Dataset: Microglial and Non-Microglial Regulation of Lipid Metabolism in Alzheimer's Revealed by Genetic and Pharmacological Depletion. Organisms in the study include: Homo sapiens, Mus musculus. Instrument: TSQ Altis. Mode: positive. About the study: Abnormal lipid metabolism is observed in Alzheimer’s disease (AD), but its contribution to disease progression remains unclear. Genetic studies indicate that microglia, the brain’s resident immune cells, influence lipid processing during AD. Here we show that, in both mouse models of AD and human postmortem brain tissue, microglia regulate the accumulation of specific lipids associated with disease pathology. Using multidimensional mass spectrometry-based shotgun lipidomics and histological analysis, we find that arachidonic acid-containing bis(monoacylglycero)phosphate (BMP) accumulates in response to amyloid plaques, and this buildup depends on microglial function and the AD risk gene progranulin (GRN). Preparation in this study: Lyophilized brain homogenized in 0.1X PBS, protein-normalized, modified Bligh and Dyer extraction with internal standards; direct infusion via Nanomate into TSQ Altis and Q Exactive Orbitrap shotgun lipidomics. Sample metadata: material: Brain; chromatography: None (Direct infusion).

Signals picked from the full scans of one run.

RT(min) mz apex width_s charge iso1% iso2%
5.85 612.1 3.1e5 22 - - -
5.85 845.2 3.0e5 10 - - -
5.86 704.0 4.4e5 11 - - -
5.86 891.1 4.0e5 10 - - -
5.86 909.5 3.8e5 26 - - -
5.86 922.2 3.4e5 12 - - -
5.86 933.4 3.2e5 18 - - -
5.86 964.0 3.1e5 30 - - -
5.86 831.8 2.7e5 7 - - -
5.87 672.7 4.3e5 24 - - -
5.87 646.2 4.3e5 7 - - -
5.87 988.9 4.2e5 16 - - -
5.87 984.9 4.2e5 22 1 97 -
5.87 639.7 3.6e5 6 - - -
5.89 865.7 3.6e5 34 - - -
5.89 995.3 3.5e5 37 - - -
5.89 918.9 3.4e5 14 - - -
5.89 984.1 3.3e5 34 - - -
5.90 910.7 4.5e5 10 - - -
5.90 882.0 3.9e5 7 - - -
5.90 913.1 3.9e5 13 - - -
5.90 733.1 3.6e5 6 - - -
5.90 732.2 3.4e5 12 - - -
5.90 901.5 3.4e5 6 - - -
5.90 718.0 3.4e5 6 - - -
5.90 971.3 3.4e5 35 - - -
5.90 859.0 2.9e5 5 - - -
5.91 906.6 4.3e5 17 - - -
5.91 907.6 4.1e5 21 - - -
5.91 684.5 4.0e5 43 - - -
5.91 977.5 3.3e5 36 - - -
5.91 990.4 3.0e5 12 - - -
5.91 925.0 2.9e5 10 - - -
5.91 963.0 2.6e5 14 - - -
5.93 864.7 3.7e5 17 - - -
5.93 900.7 3.5e5 6 - - -
5.93 984.5 3.2e5 4 - - -
5.93 942.0 3.0e5 17 - - -
5.94 961.5 4.4e5 40 - - -
5.94 987.3 4.0e5 7 - - -
